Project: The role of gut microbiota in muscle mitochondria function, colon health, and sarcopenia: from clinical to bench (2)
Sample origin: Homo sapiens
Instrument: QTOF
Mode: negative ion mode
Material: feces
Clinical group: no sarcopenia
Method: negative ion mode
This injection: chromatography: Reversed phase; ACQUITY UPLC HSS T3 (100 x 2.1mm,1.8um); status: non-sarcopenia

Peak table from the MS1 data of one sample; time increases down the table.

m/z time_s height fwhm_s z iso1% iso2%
321.072 120 5.0e2 4 - - -
114.056 120 4.9e2 26 - - -
358.976 120 3.9e2 7 - - -
166.866 120 3.1e2 5 - - -
90.986 120 7.2e2 5 - - -
479.190 121 5.8e2 7 - - -
144.046 121 4.9e2 6 - - -
203.886 121 3.5e2 18 - - -
227.904 121 2.8e2 8 - - -
161.082 122 1.4e3 3 - - -
131.035 122 1.7e3 4 - - -
229.155 122 1.2e3 4 - - -
232.028 122 5.2e2 5 - - -
320.921 122 4.7e2 2 - - -
195.933 122 3.3e2 6 - - -
267.183 122 2.6e2 2 - - -
249.978 123 1.6e3 85 - - -
87.046 123 9.9e2 4 - - -
374.168 123 8.3e2 3 - - -
409.140 123 7.5e2 3 - - -
318.923 123 5.7e2 2 - - -
114.092 123 4.9e2 2 - - -
255.899 123 3.0e2 2 - - -
405.198 123 1.2e3 3 - - -
433.193 123 6.6e2 3 - - -
244.130 123 4.6e2 4 - - -
251.140 123 3.4e2 2 - - -
259.129 124 7.6e2 7 - - -
230.103 124 3.3e2 3 - - -
217.851 124 3.3e2 2 - - -
203.832 124 2.8e2 7 - - -
187.061 124 4.6e2 4 - - -
189.957 125 1.3e3 76 - - -
478.193 125 8.2e2 4 - - -
297.083 125 3.8e2 2 - - -
271.093 125 2.8e2 2 - - -
245.895 125 2.8e2 5 - - -
187.861 126 6.6e2 111 - - -
282.109 126 1.2e3 3 - - -
124.891 126 3.2e2 13 - - -
195.933 126 3.2e2 9 - - -
238.119 126 3.0e2 2 - - -
158.847 127 3.2e2 2 - - -
377.132 128 7.8e2 3 - - -
374.181 128 4.4e2 3 - - -
230.103 129 5.1e2 2 - - -
158.046 129 3.6e2 2 - - -
554.139 129 9.9e2 3 - - -
203.056 129 8.2e2 5 - - -
366.130 129 6.5e2 4 - - -
310.139 130 3.6e2 4 - - -
241.920 130 1.1e3 3 - - -
223.844 130 4.6e2 11 - - -
203.886 130 4.4e2 4 - - -
117.056 131 1.5e3 4 - - -
243.917 131 6.2e2 3 - - -
381.212 131 3.6e2 3 - - -
311.113 131 1.0e3 5 - - -
103.921 131 8.7e2 56 - - -
59.015 131 4.7e2 22 - - -
194.085 131 4.4e2 2 - - -
243.897 132 5.4e2 19 - - -
346.161 132 9.2e2 4 - - -
216.088 132 7.4e2 4 - - -
403.181 132 4.2e2 5 - - -
220.846 132 3.4e2 4 - - -
215.049 133 4.7e2 3 - - -
221.093 133 3.7e2 3 - - -
189.076 133 1.4e3 3 - - -
175.098 133 7.7e2 2 - - -
302.172 133 5.4e2 3 - - -
145.862 133 3.9e2 89 - - -
393.893 133 3.8e2 39 - - -
99.046 133 2.9e2 3 - - -
115.040 133 2.9e2 3 - - -
141.017 134 4.3e2 29 - - -
124.891 134 3.6e2 12 - - -
588.220 135 3.2e2 2 - - -
227.140 135 3.1e2 6 - - -
186.023 135 1.3e3 4 - - -
187.061 135 1.0e3 4 - - -
142.033 136 1.6e3 4 - - -
610.271 136 9.2e2 4 - - -
359.193 136 5.8e2 5 - - -
243.135 136 4.0e2 5 - - -
471.209 136 3.9e2 5 - - -
433.193 136 3.7e2 2 - - -
285.036 136 6.7e2 3 - - -
159.032 137 1.3e3 3 - - -
251.031 137 8.3e2 4 - - -
466.215 137 6.4e2 4 - - -
364.871 137 5.7e2 2 - - -
135.046 137 5.7e2 3 - - -
222.040 137 5.5e2 3 - - -
176.036 137 5.1e2 4 - - -
132.046 137 5.1e2 3 - - -
117.035 137 9.6e2 3 - - -
366.870 137 5.9e2 3 - - -
439.194 137 4.7e2 3 - - -
501.187 137 4.5e2 3 - - -
